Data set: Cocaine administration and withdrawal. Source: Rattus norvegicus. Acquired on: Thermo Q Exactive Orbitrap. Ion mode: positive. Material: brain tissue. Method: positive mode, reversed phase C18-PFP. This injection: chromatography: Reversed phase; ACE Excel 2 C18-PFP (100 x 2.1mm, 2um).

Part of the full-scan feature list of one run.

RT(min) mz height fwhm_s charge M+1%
2.84 663.3 4.1e4 2 - -
2.84 569.8 3.6e4 2 - -
2.84 555.7 3.2e4 6 - -
2.84 676.2 3.1e4 4 - -
2.84 727.4 1.4e5 2 - -
2.84 673.1 1.1e5 2 - -
2.84 545.6 8.6e4 2 - -
2.84 665.2 8.6e4 3 - -
2.84 733.3 7.8e4 3 1 66
2.84 983.1 7.0e4 4 1 38
2.84 634.7 5.6e4 3 - -
2.84 499.3 5.3e4 3 - -
2.84 882.8 5.0e4 4 - -
2.84 533.3 5.0e4 7 - -
2.84 950.1 4.6e4 3 - -
2.84 697.2 4.5e4 3 - -
2.84 430.3 4.5e4 2 - -
2.84 789.5 4.2e4 3 - -
2.84 763.1 3.3e4 5 - -
2.84 950.7 3.3e4 3 - -
2.84 513.4 3.2e4 4 - -
2.85 698.2 1.3e5 2 - -
2.85 574.5 1.1e5 2 - -
2.85 524.1 1.1e5 2 1 44
2.85 340.3 6.6e4 3 - -
2.85 768.2 6.5e4 5 - -
2.85 847.0 6.2e4 5 - -
2.85 727.9 6.1e4 4 - -
2.85 694.3 5.5e4 7 - -
2.85 681.0 5.4e4 4 - -
2.85 538.5 5.3e4 7 - -
2.85 630.0 4.8e4 4 - -
2.85 896.9 4.5e4 4 - -
2.85 610.2 4.5e4 3 - -
2.85 511.7 4.2e4 4 - -
2.85 236.2 3.4e4 3 - -
2.85 853.8 3.3e4 3 - -
2.85 526.7 3.3e4 3 - -
2.85 638.1 3.2e4 4 - -
2.86 636.5 1.0e5 4 - -
2.86 509.1 9.1e4 6 - -
2.86 440.6 8.2e4 3 - -
2.86 408.2 7.8e4 3 - -
2.86 803.5 4.6e4 3 - -
2.86 194.1 4.5e4 4 - -
2.86 604.8 4.1e4 2 - -
2.86 589.4 3.9e4 5 - -
2.86 979.7 3.1e4 4 - -
2.86 709.6 9.9e4 6 - -
2.86 682.4 5.8e4 2 - -
2.86 333.2 4.1e4 2 - -
2.86 880.7 3.4e4 3 - -
2.86 332.1 3.2e4 4 - -
2.86 611.9 3.0e4 6 - -
2.87 426.3 1.3e5 3 - -
2.87 271.1 7.7e4 2 - -
2.87 710.2 6.3e4 3 - -
2.87 475.9 5.4e4 2 - -
2.87 751.5 4.3e4 3 - -
2.87 436.8 3.4e4 3 - -
2.88 846.3 1.3e5 4 - -
2.88 399.2 7.4e4 2 - -
2.88 276.2 3.9e4 2 - -
2.88 267.2 3.6e4 3 - -
2.88 476.9 3.5e4 3 - -
2.88 517.3 3.1e4 2 - -
2.88 508.3 1.2e5 2 - -
2.88 890.0 9.7e4 2 - -
2.88 717.4 9.5e4 3 - -
2.88 507.9 7.3e4 6 - -
2.88 860.6 6.6e4 6 - -
2.88 829.7 4.1e4 6 - -
2.88 484.5 4.0e4 5 - -
2.88 527.0 3.9e4 3 - -
2.88 461.5 3.8e4 3 - -
2.88 91.2 3.7e4 9 - -
2.88 735.8 3.0e4 4 - -
2.89 728.8 1.4e5 3 - -
2.89 445.2 1.2e5 2 1 32
2.89 651.7 9.8e4 5 - -
2.89 651.2 8.4e4 4 - -
2.89 437.8 8.2e4 2 - -
2.89 761.0 6.1e4 3 - -
2.89 637.3 4.9e4 6 - -
2.89 405.3 4.3e4 4 - -
2.89 281.3 3.7e4 3 - -
2.89 717.7 3.7e4 8 - -
2.89 494.7 3.1e4 6 - -
2.90 760.3 1.4e5 3 1 32
2.90 236.0 1.2e5 2 - -
2.90 595.0 1.0e5 3 - -
2.90 456.7 1.0e5 2 - -
2.90 677.6 7.0e4 2 - -
2.90 645.4 6.6e4 4 - -
2.90 397.3 5.7e4 4 - -
2.90 868.1 5.6e4 5 - -
2.90 314.2 5.1e4 2 - -
2.90 594.2 4.3e4 6 - -
2.90 741.9 3.8e4 12 - -
2.90 278.2 3.2e4 4 - -
2.90 625.1 1.1e5 2 - -
2.90 627.9 1.1e5 2 1 34
2.90 605.7 9.9e4 3 - -
2.90 808.1 8.2e4 2 - -
2.90 676.6 6.7e4 6 - -
2.90 560.7 6.0e4 4 - -
2.90 601.7 5.7e4 6 - -
2.90 728.4 5.4e4 5 - -
2.90 535.0 4.7e4 3 - -
2.90 692.4 4.6e4 3 - -
2.90 722.0 4.3e4 4 - -
2.90 418.3 4.2e4 4 - -
2.90 804.2 3.8e4 3 - -
2.90 721.0 3.5e4 3 - -
2.90 838.3 3.3e4 3 - -
2.90 778.5 3.2e4 3 - -
2.90 979.0 3.1e4 3 - -
2.91 529.1 1.2e5 4 - -
2.91 505.8 1.1e5 2 - -
2.91 823.4 7.4e4 5 1 62
2.91 701.4 5.0e4 3 - -
2.91 495.1 4.3e4 6 - -
2.91 677.2 4.3e4 4 - -
2.91 516.4 4.1e4 4 - -
2.91 795.7 3.9e4 6 - -
2.91 773.5 3.5e4 8 - -
2.91 640.1 3.3e4 5 - -
2.92 642.8 7.7e4 3 - -
2.92 698.0 5.2e4 3 - -
2.92 842.5 4.9e4 4 - -
2.92 766.3 4.8e4 2 - -
2.92 999.6 4.4e4 3 - -
2.92 742.9 3.8e4 4 - -
2.92 849.4 3.7e4 2 - -
2.92 555.9 3.6e4 4 - -
2.92 232.3 3.4e4 2 - -
2.92 569.2 3.2e4 3 - -
2.92 659.6 6.8e4 6 - -
2.92 748.3 6.5e4 5 - -
2.92 831.5 6.0e4 4 1 85
2.92 665.8 5.9e4 8 - -
2.92 745.2 5.8e4 3 - -
2.92 687.9 5.2e4 5 - -
2.92 494.0 5.2e4 3 - -
2.92 797.0 4.5e4 7 - -
2.92 568.1 4.3e4 2 - -
2.92 683.8 3.9e4 4 - -
2.93 617.3 1.4e5 2 - -
2.93 514.4 1.3e5 3 - -
2.93 615.3 7.5e4 5 - -
2.93 648.0 6.6e4 2 - -
2.93 695.1 6.1e4 4 - -
2.93 588.0 5.8e4 6 - -
2.93 750.6 5.5e4 8 - -
2.93 557.7 5.1e4 2 - -
2.93 700.4 4.5e4 9 - -
2.93 681.5 4.4e4 6 - -
2.93 836.4 4.3e4 5 - -
2.93 652.2 4.1e4 7 - -
2.93 691.1 4.1e4 2 - -
2.93 706.1 4.0e4 8 - -
2.93 689.5 3.8e4 5 - -
2.93 541.5 3.1e4 5 - -
2.94 900.2 1.2e5 3 1 65
2.94 820.5 1.1e5 2 - -
2.94 646.0 1.0e5 3 - -
2.94 824.1 1.0e5 2 - -
2.94 453.9 1.0e5 3 - -
2.94 935.7 9.7e4 4 - -
2.94 657.3 7.2e4 7 - -
2.94 615.0 6.2e4 4 - -
2.94 788.9 6.1e4 3 - -
2.94 376.4 6.0e4 2 - -
2.94 707.3 3.9e4 4 - -
2.94 685.1 3.8e4 3 - -
2.94 650.3 3.7e4 2 - -
2.94 865.3 3.6e4 6 - -
2.94 859.5 3.3e4 7 - -
2.94 540.9 1.3e5 3 - -
2.94 821.4 1.0e5 4 1 76
2.94 656.8 9.6e4 5 1 42
2.94 807.4 8.9e4 2 - -
2.94 784.3 6.1e4 6 - -
2.94 954.2 5.7e4 2 1 52
2.94 828.2 5.4e4 3 - -
2.94 952.7 5.3e4 5 - -
2.94 666.3 4.9e4 3 - -
2.94 836.7 4.8e4 5 - -
2.94 825.5 4.8e4 6 - -
2.94 713.9 4.7e4 5 - -
2.94 764.3 4.4e4 5 - -
2.94 837.9 4.4e4 4 - -
2.94 373.2 4.2e4 5 - -
2.94 947.6 4.1e4 3 - -
2.94 887.1 4.0e4 8 - -
2.94 906.5 3.9e4 4 - -
2.94 552.2 3.4e4 5 - -
2.94 938.5 3.2e4 4 - -
2.95 486.6 1.3e5 2 - -
2.95 850.7 1.2e5 2 - -
2.95 490.9 1.1e5 4 - -
2.95 727.2 1.0e5 3 1 45
2.95 822.2 9.6e4 6 - -
2.95 511.3 9.3e4 2 - -
2.95 690.0 9.2e4 3 - -
2.95 936.2 7.1e4 3 1 45
2.95 300.3 6.8e4 3 - -
2.95 912.9 6.2e4 2 - -
2.95 939.1 6.1e4 3 - -
2.95 893.0 5.5e4 4 - -
2.95 561.4 5.3e4 2 - -
2.95 389.7 5.0e4 4 - -
2.95 863.4 4.8e4 4 - -
2.95 387.6 4.6e4 2 - -
2.95 969.0 4.5e4 2 - -
2.95 772.4 4.5e4 3 - -
2.95 565.9 4.3e4 2 - -
2.95 708.2 4.0e4 4 - -
2.95 866.6 3.6e4 6 - -
2.95 920.3 3.4e4 4 - -
2.95 971.3 3.2e4 4 - -
2.95 515.4 3.2e4 4 - -
2.96 440.8 1.3e5 2 - -
2.96 439.8 1.1e5 2 - -
2.96 879.2 1.0e5 3 - -
2.96 775.7 7.3e4 4 - -
2.96 811.9 6.3e4 2 - -
2.96 876.2 6.2e4 6 - -
2.96 643.5 6.1e4 4 - -
2.96 866.1 5.9e4 4 - -
2.96 615.7 5.6e4 5 - -
2.96 783.3 4.4e4 4 - -
2.96 715.6 4.3e4 5 - -
2.96 757.2 4.0e4 4 - -
2.96 921.3 3.8e4 5 - -
2.96 219.2 3.6e4 5 - -
2.96 749.6 1.1e5 3 - -
2.96 917.7 1.0e5 4 - -
2.96 567.8 8.5e4 3 - -
2.96 705.5 7.2e4 4 - -
2.96 686.7 7.1e4 4 - -
2.96 867.3 6.0e4 4 - -
2.96 738.4 5.6e4 8 - -
2.96 715.0 5.4e4 5 - -
2.96 716.2 5.1e4 7 - -
2.96 753.1 5.0e4 3 - -
2.96 957.9 4.9e4 3 - -
2.96 588.6 4.8e4 4 - -
2.96 862.4 4.5e4 6 - -
2.96 907.0 4.2e4 3 1 69
2.96 930.4 3.8e4 2 - -
2.96 719.4 3.5e4 3 - -
2.96 457.7 3.4e4 4 - -
2.97 746.3 1.3e5 2 1 46
2.97 918.4 9.3e4 4 - -
2.97 885.2 7.2e4 5 1 49
2.97 705.0 6.6e4 5 - -
2.97 142.2 5.9e4 2 - -
2.97 687.1 5.8e4 8 - -
2.97 699.0 5.2e4 4 - -
2.97 307.3 5.2e4 2 - -
2.97 791.5 5.0e4 3 - -
2.97 830.7 4.9e4 4 - -
2.97 894.5 4.9e4 3 - -
2.97 883.2 4.6e4 4 - -
2.97 437.3 4.5e4 3 - -
2.97 976.6 4.3e4 2 - -
2.97 995.7 4.0e4 2 - -
2.97 983.8 4.0e4 3 1 76
2.97 677.9 4.0e4 3 - -
2.97 602.8 4.0e4 5 - -
2.97 892.2 3.7e4 7 - -
2.97 837.3 3.6e4 5 - -
2.97 945.9 3.6e4 4 - -
2.97 895.9 3.4e4 4 - -
2.97 415.4 3.3e4 4 - -
2.98 745.9 9.3e4 3 - -
2.98 852.7 8.8e4 2 - -
2.98 233.2 6.6e4 2 - -
2.98 341.4 6.6e4 2 1 28
2.98 512.0 6.0e4 2 - -
2.98 672.0 5.8e4 3 - -
2.98 610.1 5.3e4 4 - -
2.98 624.9 5.2e4 4 - -
2.98 774.5 5.2e4 2 - -
2.98 667.6 5.0e4 3 - -
2.98 882.6 4.9e4 4 - -
2.98 519.9 4.2e4 9 - -
2.98 712.7 4.2e4 8 - -
2.98 210.1 3.9e4 12 - -
2.98 637.1 3.7e4 6 - -
2.98 502.1 3.4e4 8 - -
2.98 671.3 3.4e4 4 - -
2.98 651.5 1.2e5 3 - -
2.98 612.4 1.2e5 3 - -
2.98 605.1 1.1e5 3 - -
2.98 810.2 9.4e4 3 - -
2.98 845.7 9.2e4 3 1 34
2.98 815.9 7.3e4 3 - -
2.98 510.5 7.0e4 4 - -
2.98 875.2 6.8e4 3 - -
2.98 888.9 6.7e4 2 - -
2.98 808.6 6.5e4 6 - -
2.98 805.9 5.9e4 3 - -
2.98 801.1 5.8e4 2 - -
2.98 786.0 5.7e4 2 - -
2.98 611.0 5.2e4 4 - -
2.98 870.6 5.1e4 7 - -
2.98 884.7 5.1e4 3 - -
2.98 703.9 4.8e4 5 - -
2.98 861.8 4.8e4 4 - -
2.98 969.8 4.8e4 4 - -
2.98 649.1 4.7e4 3 - -
2.98 662.4 4.5e4 4 - -
2.98 828.8 4.4e4 3 - -
2.98 872.6 4.2e4 3 - -
2.98 975.7 4.0e4 3 - -
2.98 880.1 3.9e4 7 - -
2.98 776.8 3.8e4 4 - -
2.98 868.3 3.6e4 4 - -
2.98 929.1 3.4e4 4 - -
2.98 717.4 3.4e4 2 - -
2.98 660.2 3.1e4 4 - -
2.99 645.3 8.6e4 2 - -
2.99 816.9 7.3e4 2 - -
2.99 659.6 6.5e4 3 - -
2.99 666.7 6.3e4 7 - -
2.99 644.5 5.5e4 7 - -
2.99 649.5 5.5e4 8 - -
2.99 869.4 5.4e4 5 - -
2.99 469.0 5.2e4 4 - -
2.99 668.6 4.7e4 5 - -
2.99 831.0 4.1e4 3 - -
2.99 658.5 3.7e4 8 - -
2.99 563.1 3.5e4 6 - -
2.99 516.3 3.3e4 2 - -
2.99 718.2 3.2e4 6 - -
2.99 916.7 3.2e4 6 - -
2.99 838.2 3.2e4 3 - -
3.00 816.4 9.6e4 4 - -
3.00 663.5 9.3e4 3 1 54
3.00 640.1 9.2e4 4 1 60
3.00 723.9 8.6e4 4 - -
3.00 878.1 8.3e4 2 - -
3.00 814.1 7.1e4 4 - -
3.00 927.7 5.8e4 3 - -
3.00 730.3 5.8e4 3 - -
3.00 701.6 5.5e4 4 - -
3.00 844.0 5.4e4 5 - -
3.00 909.2 5.3e4 5 - -
3.00 858.9 5.0e4 2 - -
3.00 684.7 5.0e4 2 - -
3.00 653.3 4.2e4 4 - -
3.00 843.4 1.2e5 4 - -
3.00 911.6 1.0e5 4 - -
3.00 800.3 9.8e4 4 - -
3.00 444.7 7.1e4 2 - -
3.00 812.3 6.5e4 5 - -
3.00 743.9 6.4e4 2 - -
3.00 852.2 5.8e4 2 - -
3.00 644.2 5.3e4 2 - -
3.00 871.6 4.5e4 3 - -
3.00 262.2 4.5e4 2 - -
3.00 698.4 4.2e4 3 - -
3.00 741.4 3.6e4 4 - -
3.00 820.7 3.3e4 3 - -
3.00 881.0 3.2e4 6 - -
3.00 580.1 3.1e4 2 - -
3.01 601.6 9.0e4 4 - -
3.01 722.4 8.6e4 2 - -
3.01 609.7 7.6e4 3 - -
3.01 695.9 7.4e4 5 - -
3.01 582.4 6.9e4 3 - -
3.01 254.1 5.9e4 4 - -
3.01 776.0 5.1e4 4 - -
3.01 557.1 5.0e4 5 - -
3.01 575.7 4.1e4 4 - -
3.01 731.8 4.0e4 8 1 67
3.02 352.3 9.2e4 2 - -
3.02 630.8 5.7e4 7 - -
3.02 605.5 5.3e4 2 - -
3.02 927.2 5.2e4 5 1 84
3.02 827.4 4.0e4 3 - -
3.02 742.5 3.6e4 5 - -
3.02 846.3 3.5e4 5 - -
3.02 665.6 3.2e4 2 - -
3.02 971.6 8.7e4 2 - -
3.02 559.5 7.8e4 2 - -
3.02 809.3 7.7e4 4 - -
3.02 656.0 5.4e4 3 - -
3.02 704.4 4.6e4 2 - -
3.02 922.9 4.6e4 3 - -
3.02 844.5 4.4e4 16 - -
3.02 631.7 3.8e4 7 - -
3.02 661.9 3.6e4 9 - -
3.02 478.6 3.5e4 3 - -
3.02 487.6 3.3e4 4 - -
3.02 929.8 3.1e4 3 - -
3.02 834.0 3.1e4 2 - -
3.03 598.2 7.7e4 3 - -
